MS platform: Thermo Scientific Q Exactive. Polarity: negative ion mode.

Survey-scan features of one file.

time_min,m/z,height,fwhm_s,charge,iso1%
10.60,123.947,4.9e4,5,-,-
10.60,83.001,4.1e4,7,-,-
10.60,125.946,3.8e4,5,-,-
10.60,118.994,3.5e4,4,-,-
10.62,742.068,2.5e5,10,1,26
10.64,141.070,2.1e5,4,-,-
10.66,179.038,2.9e5,79,-,-
10.67,105.955,1.3e5,5,-,-
10.68,141.071,1.7e5,5,-,-
10.68,97.001,6.4e4,4,-,-
10.68,123.947,3.6e4,3,-,-
10.70,140.963,2.2e5,3,-,-
10.70,83.001,4.5e4,20,-,-
10.74,141.070,2.1e5,5,-,-
10.74,140.963,1.8e5,2,-,-
10.74,97.000,7.5e4,15,-,-
10.75,105.955,1.3e5,4,-,-
10.78,96.939,7.0e4,12,-,-
10.78,156.999,6.1e4,48,-,-
10.78,123.859,3.6e4,11,-,-
10.78,118.994,3.6e4,11,-,-
10.81,83.001,4.1e4,11,-,-
10.81,83.050,3.8e4,6,-,-
10.84,97.000,6.9e4,12,-,-
10.85,123.946,3.5e4,54,-,-
10.87,141.070,2.1e5,2,-,-
10.88,140.963,2.2e5,14,-,-
10.88,105.955,1.1e5,4,-,-
10.90,423.030,5.9e4,25,-,-
10.98,105.955,1.1e5,5,-,-
10.99,141.071,2.2e5,14,-,-
10.99,115.004,6.7e4,15,-,-
10.99,97.000,6.3e4,4,-,-
10.99,119.077,3.7e4,21,-,-
11.01,105.955,1.1e5,6,-,-
11.04,140.963,2.0e5,8,-,-
11.04,96.939,6.1e4,8,-,-
11.04,118.993,3.3e4,22,-,-
11.05,83.001,4.3e4,11,-,-
11.07,535.084,8.2e4,14,-,-
11.07,115.004,6.2e4,27,-,-
11.17,105.955,1.1e5,6,-,-
11.21,105.955,1.1e5,8,-,-
11.22,140.964,2.1e5,4,-,-
11.22,96.939,5.8e4,9,-,-
11.22,83.001,4.5e4,9,-,-
11.25,96.939,5.1e4,15,-,-
11.29,96.939,5.2e4,4,-,-
11.35,141.071,2.0e5,14,-,-
11.35,105.955,9.6e4,3,-,-
11.42,227.101,8.7e4,44,-,-
11.46,105.955,1.1e5,7,-,-
11.51,140.963,1.9e5,6,-,-
11.52,105.955,1.1e5,4,-,-
11.52,265.057,3.4e4,31,-,-
11.57,141.070,2.0e5,9,-,-
11.60,122.033,1.6e5,9,-,-
11.61,140.963,2.0e5,4,-,-
11.61,83.001,4.5e4,41,-,-
11.64,105.955,1.1e5,9,-,-
11.64,181.947,4.5e4,225,-,-
11.72,140.963,2.0e5,11,-,-
11.75,141.070,1.9e5,6,-,-
11.75,122.033,1.7e5,16,-,-
11.78,156.998,6.4e4,53,-,-
11.79,119.077,3.4e4,47,-,-
11.83,148.906,1.3e5,31,-,-
11.83,105.955,1.0e5,13,-,-
11.84,140.963,2.0e5,11,-,-
11.84,118.994,3.5e4,41,-,-
11.92,141.070,1.6e5,10,-,-
11.93,97.000,4.0e4,34,-,-
12.01,105.955,9.1e4,8,-,-
12.02,179.038,2.6e5,35,-,-
12.05,140.964,1.9e5,6,-,-
12.05,83.001,4.5e4,26,-,-
12.05,118.994,3.5e4,26,-,-
12.06,105.955,8.9e4,3,-,-
12.08,83.049,4.3e4,13,-,-
12.11,140.964,1.9e5,9,-,-
12.13,122.033,1.7e5,17,-,-
12.13,105.955,9.3e4,7,-,-
12.15,141.070,1.3e5,4,-,-
12.18,123.989,6.7e4,145,-,-
12.22,105.955,8.6e4,4,-,-
12.24,140.963,1.9e5,7,-,-
12.26,141.070,2.0e5,13,-,-
12.27,182.922,4.0e4,49,-,-
12.38,83.001,4.7e4,26,-,-
12.38,118.993,3.7e4,34,-,-
12.39,105.955,1.1e5,8,-,-
12.41,83.049,4.8e4,10,-,-
12.42,141.071,2.2e5,5,1,5
12.45,156.998,5.8e4,11,-,-
12.46,122.033,1.8e5,11,-,-
12.48,140.963,2.2e5,11,1,5
12.49,99.926,2.1e5,52,-,-
12.49,143.916,1.7e5,51,-,-
12.52,105.955,1.1e5,6,-,-
12.53,96.939,4.6e4,29,-,-
12.53,123.858,3.4e4,43,-,-
12.58,156.999,6.0e4,8,-,-
12.58,97.001,4.0e4,12,-,-
12.58,83.049,3.9e4,13,-,-
12.58,119.077,3.4e4,12,-,-
12.59,141.071,2.1e5,4,-,-
12.60,148.906,1.3e5,55,-,-
12.61,181.009,1.2e5,127,-,-
12.61,121.039,3.3e4,69,-,-
12.63,105.955,1.1e5,5,-,-
12.65,122.033,1.7e5,13,1,11
12.65,200.955,4.1e4,140,-,-
12.67,141.070,2.3e5,10,-,-
12.67,123.946,3.3e4,39,-,-
12.68,246.981,7.0e4,116,-,-
12.68,156.998,5.9e4,6,-,-
12.68,228.932,3.9e4,68,-,-
12.69,140.963,2.3e5,5,-,-
12.69,224.916,3.3e4,83,-,-
12.71,105.955,1.1e5,6,-,-
12.71,97.000,3.9e4,3,-,-
12.71,119.077,3.7e4,3,-,-
12.72,122.033,1.9e5,9,1,8
12.76,141.070,2.1e5,8,-,-
12.76,140.963,1.8e5,6,-,-
12.78,204.971,8.4e4,113,-,-
12.79,105.955,1.0e5,7,-,-
12.79,162.960,6.7e4,91,-,-
12.79,132.982,4.1e4,45,-,-
12.81,156.998,6.2e4,5,-,-
12.83,158.082,5.9e4,2,-,-
12.84,122.033,1.5e5,4,1,12
12.84,191.056,7.2e4,19,-,-
12.88,140.964,1.6e5,6,-,-
12.88,105.955,9.7e4,10,-,-
12.88,177.040,6.1e4,21,-,-
12.89,103.004,3.8e5,16,1,3
12.89,115.004,1.1e5,36,-,-
12.89,96.976,8.1e4,36,-,-
12.89,98.972,5.2e4,10,-,-
12.90,189.040,3.4e4,16,-,-
12.91,118.994,3.9e4,34,-,-
12.91,83.001,3.8e4,34,-,-
12.95,175.025,3.3e4,8,-,-
13.00,111.009,1.1e5,23,-,-
13.02,158.939,3.1e5,11,-,-
13.02,134.895,1.9e5,9,-,-
13.02,194.906,1.5e5,10,-,-
13.02,117.929,9.6e4,9,-,-
13.02,136.892,6.2e4,10,-,-
13.02,119.076,5.3e4,17,-,-
13.02,114.934,4.4e4,11,-,-
13.03,160.935,1.7e5,10,-,-
13.03,159.939,7.6e4,9,-,-
13.04,97.000,7.2e4,10,-,-
13.06,156.999,7.4e4,15,-,-
13.09,96.939,7.8e4,8,-,-
13.09,83.001,3.9e4,12,-,-
13.11,156.998,7.7e4,3,-,-
13.12,336.887,3.4e4,30,-,-
13.13,105.955,7.4e4,9,-,-
13.13,176.936,4.8e4,31,-,-
13.13,159.965,3.3e4,31,-,-
13.14,156.999,7.4e4,6,-,-
13.15,141.070,1.6e5,11,-,-
13.15,194.946,1.0e5,33,-,-
13.18,98.974,4.8e4,48,-,-
13.19,141.071,1.5e5,4,-,-
13.20,105.955,7.4e4,18,-,-
13.22,122.033,1.5e5,6,1,10
13.22,97.000,7.7e4,9,-,-
13.24,156.999,8.0e4,6,-,-
13.25,140.963,1.7e5,7,-,-
13.25,96.939,6.9e4,9,-,-
13.31,148.906,7.4e4,8,-,-
13.33,130.051,3.6e5,3,-,-
13.33,117.056,3.6e5,3,-,-
13.33,158.082,2.8e5,3,-,-
13.33,82.030,2.7e5,6,-,-
13.33,116.973,2.6e5,3,-,-
13.33,144.066,2.6e5,3,-,-
13.33,112.041,1.8e5,3,-,-
13.33,92.035,1.6e5,3,-,-
13.33,137.036,1.4e5,3,-,-
13.33,145.087,1.2e5,3,-,-
13.33,124.040,9.1e4,3,1,15
13.33,127.015,7.7e4,3,-,-
13.33,83.049,7.3e4,8,-,-
13.33,269.212,7.3e4,3,-,-
13.33,110.025,6.6e4,3,-,-
13.33,124.052,6.3e4,4,-,-
13.33,153.017,6.3e4,3,-,-
13.33,186.113,6.3e4,3,-,-
13.33,164.072,6.0e4,4,-,-
13.33,271.228,6.0e4,3,-,-
13.33,136.863,5.7e4,144,-,-
13.33,105.019,5.5e4,3,-,-
13.33,112.999,5.2e4,3,-,-
13.33,102.020,5.0e4,4,-,-
13.33,118.051,4.9e4,3,-,-
13.34,122.033,1.7e5,8,-,-
13.37,97.000,6.1e4,8,-,-
13.42,140.964,1.6e5,5,-,-
13.42,96.939,5.8e4,13,-,-
13.43,140.963,1.7e5,10,-,-
13.48,97.000,5.6e4,11,-,-
13.53,128.035,3.8e5,2,-,-
13.53,127.001,3.7e5,2,-,-
13.53,158.082,3.7e5,2,-,-
13.53,92.975,3.7e5,2,-,-
13.53,95.025,3.6e5,2,-,-
13.53,112.041,3.5e5,2,-,-
13.53,126.056,3.4e5,2,-,-
13.53,144.067,3.3e5,2,-,-
13.53,159.066,3.2e5,2,-,-
13.53,124.052,3.1e5,2,-,-
13.53,82.041,3.1e5,2,-,-
13.53,131.071,3.1e5,2,-,-
13.53,124.040,2.9e5,2,-,-
13.53,155.071,2.8e5,3,1,7
13.53,118.051,2.8e5,2,-,-
13.53,123.057,2.8e5,2,-,-
13.53,105.017,2.8e5,67,-,-
13.53,185.082,2.8e5,3,1,13
13.53,113.061,2.5e5,2,-,-
13.53,137.036,2.4e5,2,-,-
13.53,184.098,2.2e5,3,-,-
13.53,94.030,2.1e5,3,-,-
13.53,171.066,2.0e5,2,-,-
13.53,172.098,2.0e5,3,-,-
13.53,99.045,1.9e5,2,-,-
13.53,173.082,1.8e5,2,-,-
13.53,86.025,1.8e5,2,-,-
13.53,127.040,1.8e5,2,-,-
13.53,131.035,1.8e5,2,-,-
13.53,164.072,1.7e5,2,-,-
13.53,92.035,1.7e5,3,-,-
13.53,136.040,1.6e5,2,-,-
13.53,145.087,1.6e5,2,-,-
13.53,127.997,1.6e5,2,-,-
13.53,150.056,1.6e5,2,-,-
13.53,108.046,1.5e5,2,-,-
13.53,143.991,1.5e5,2,-,-
13.53,157.051,1.4e5,2,-,-
13.53,100.004,1.4e5,2,-,-
13.53,122.025,1.4e5,2,-,-
13.53,104.021,1.3e5,38,-,-
13.53,92.025,1.3e5,2,-,-
13.53,151.051,1.3e5,2,-,-
13.53,144.045,1.2e5,2,-,-
13.53,94.972,1.2e5,2,-,-
13.53,110.025,1.2e5,2,-,-
13.53,125.036,1.2e5,3,-,-
13.53,110.036,1.2e5,2,-,-
13.53,87.020,1.1e5,3,-,-
13.53,269.212,1.1e5,2,-,-
13.53,165.038,1.1e5,2,-,-
13.53,159.103,1.1e5,2,-,-
13.53,122.061,1.0e5,2,-,-
13.53,127.015,1.0e5,4,-,-
13.53,118.041,9.6e4,4,-,-
13.53,105.019,8.8e4,4,-,-
13.53,142.051,8.7e4,2,-,-
13.53,128.072,8.6e4,3,-,-
13.53,215.051,8.5e4,2,-,-
13.53,99.047,8.5e4,2,-,-
13.53,165.067,8.3e4,4,-,-
13.53,297.243,8.1e4,2,-,-
13.53,118.030,8.0e4,2,-,-
13.53,127.077,7.5e4,3,-,-
13.53,102.020,7.4e4,3,-,-
13.53,224.166,7.4e4,2,-,-
13.53,213.150,7.2e4,2,-,-
13.53,173.118,7.2e4,2,-,-
13.53,72.993,7.2e4,2,-,-
13.53,167.071,7.1e4,3,-,-
13.53,139.051,7.0e4,4,-,-
13.53,158.072,6.9e4,4,-,-
13.53,121.073,6.8e4,8,-,-
13.53,271.228,6.6e4,2,-,-
13.53,146.025,6.5e4,6,-,-
13.53,138.056,6.4e4,2,-,-
13.53,221.067,6.2e4,2,-,-
13.53,241.108,6.2e4,2,-,-
13.53,99.020,6.0e4,4,-,-
13.53,113.036,6.0e4,3,-,-
13.53,107.036,6.0e4,2,-,-
13.53,153.067,6.0e4,3,-,-
13.53,152.047,5.8e4,3,-,-
13.53,127.051,5.8e4,4,-,-
13.53,112.999,5.8e4,2,-,-
13.53,140.072,5.7e4,3,-,-
13.53,153.017,5.7e4,3,-,-
13.53,137.072,5.5e4,3,-,-
13.53,144.992,5.5e4,2,-,-
13.53,169.051,5.4e4,2,-,-
13.53,196.073,5.2e4,4,-,-
13.53,164.042,5.2e4,2,-,-
13.53,152.072,5.2e4,4,-,-
13.53,140.036,5.2e4,3,-,-
13.53,154.087,5.1e4,3,-,-
13.53,125.061,5.0e4,3,-,-
13.53,197.093,4.8e4,4,-,-
13.53,170.082,4.8e4,2,-,-
13.53,137.061,4.7e4,3,-,-
13.53,156.067,4.6e4,2,-,-
13.53,120.987,4.5e4,6,-,-
13.53,84.022,4.4e4,6,-,-
13.53,257.140,4.2e4,2,-,-
13.53,139.076,4.0e4,3,-,-
13.53,154.051,3.9e4,4,-,-
13.53,168.067,3.9e4,3,-,-
13.53,165.997,3.8e4,2,-,-
13.53,303.145,3.8e4,4,-,-
13.53,303.233,3.7e4,2,-,-
13.53,120.057,3.7e4,4,-,-
13.53,153.031,3.7e4,2,-,-
13.53,163.040,3.6e4,5,-,-
13.53,168.103,3.6e4,4,-,-
13.53,305.161,3.6e4,6,-,-
13.53,156.060,3.5e4,4,-,-
13.53,105.046,3.5e4,6,-,-
13.53,115.051,3.5e4,4,-,-
13.53,153.056,3.4e4,5,-,-
13.53,187.134,3.4e4,6,-,-
13.53,230.103,3.3e4,5,-,-
13.53,145.041,3.3e4,5,-,-
13.54,74.024,2.6e5,4,-,-
13.54,102.056,2.1e5,4,-,-
13.54,97.041,1.3e5,3,-,-
13.54,88.040,8.7e4,3,-,-
13.54,181.062,5.6e4,4,-,-
13.56,148.906,7.7e4,15,-,-
13.59,96.939,4.7e4,7,-,-
13.59,83.001,3.4e4,8,-,-
13.60,141.071,1.6e5,4,-,-
13.61,97.000,5.0e4,9,-,-
13.65,140.963,1.5e5,6,-,-
13.67,122.033,1.6e5,9,-,-
13.68,156.998,8.8e4,29,-,-
13.70,141.070,1.6e5,9,-,-
13.76,171.139,1.0e5,63,1,12
13.76,96.939,4.8e4,6,-,-
13.77,83.001,3.8e4,14,-,-
13.78,141.071,1.5e5,4,-,-
13.79,97.000,4.6e4,16,-,-
13.81,96.939,4.3e4,3,-,-
13.84,141.071,1.5e5,3,-,-
13.84,105.955,7.3e4,25,-,-
13.85,148.906,6.9e4,4,-,-
13.85,96.939,4.5e4,3,-,-
13.87,122.033,1.5e5,6,-,-
13.88,141.070,1.7e5,3,-,-
13.89,140.963,1.6e5,4,-,-
13.91,122.033,1.9e5,11,-,-
13.93,148.906,7.8e4,5,-,-
13.94,105.955,7.0e4,9,-,-
14.01,140.963,1.2e5,6,-,-
14.02,158.082,2.8e5,3,-,-
14.02,98.025,2.6e5,3,-,-
14.02,144.067,1.9e5,3,-,-
14.02,172.098,1.7e5,3,-,-
14.02,130.051,1.6e5,3,-,-
14.02,293.176,1.4e5,3,1,19
14.02,116.035,1.3e5,3,-,-
14.02,173.082,1.1e5,3,-,-
14.02,118.993,8.1e4,3,-,-
14.02,148.906,7.5e4,10,-,-
14.02,224.166,6.8e4,3,-,-
14.02,124.052,6.0e4,4,-,-
14.02,271.228,5.9e4,3,-,-
14.02,121.039,5.9e4,3,-,-
14.02,119.077,4.9e4,12,-,-
14.02,155.108,3.4e4,4,-,-
14.03,141.071,1.7e5,9,-,-
14.03,115.004,4.7e4,32,-,-
14.03,121.073,3.9e4,6,-,-
14.04,97.000,4.6e4,12,-,-
14.04,83.049,3.9e4,15,-,-
14.05,105.955,7.5e4,10,-,-
14.06,140.964,1.6e5,3,-,-
14.10,140.963,1.7e5,7,-,-
14.10,96.939,4.3e4,10,-,-
14.17,148.906,7.3e4,4,-,-
14.20,141.071,1.7e5,6,-,-
14.20,97.000,4.3e4,8,-,-
14.23,148.906,8.5e4,6,-,-
14.25,140.963,1.7e5,4,-,-
14.25,156.998,8.7e4,35,-,-
14.25,96.939,4.3e4,4,-,-
14.28,141.071,1.6e5,6,-,-
14.29,105.955,6.8e4,3,-,-
14.32,148.906,6.9e4,3,-,-
14.33,105.955,6.8e4,6,-,-
14.35,97.001,3.8e4,4,-,-
14.36,96.939,4.1e4,4,-,-
14.37,140.963,1.7e5,7,-,-
14.38,116.035,2.8e5,3,-,-
14.38,95.025,2.1e5,3,-,-
14.38,82.041,1.8e5,3,-,-
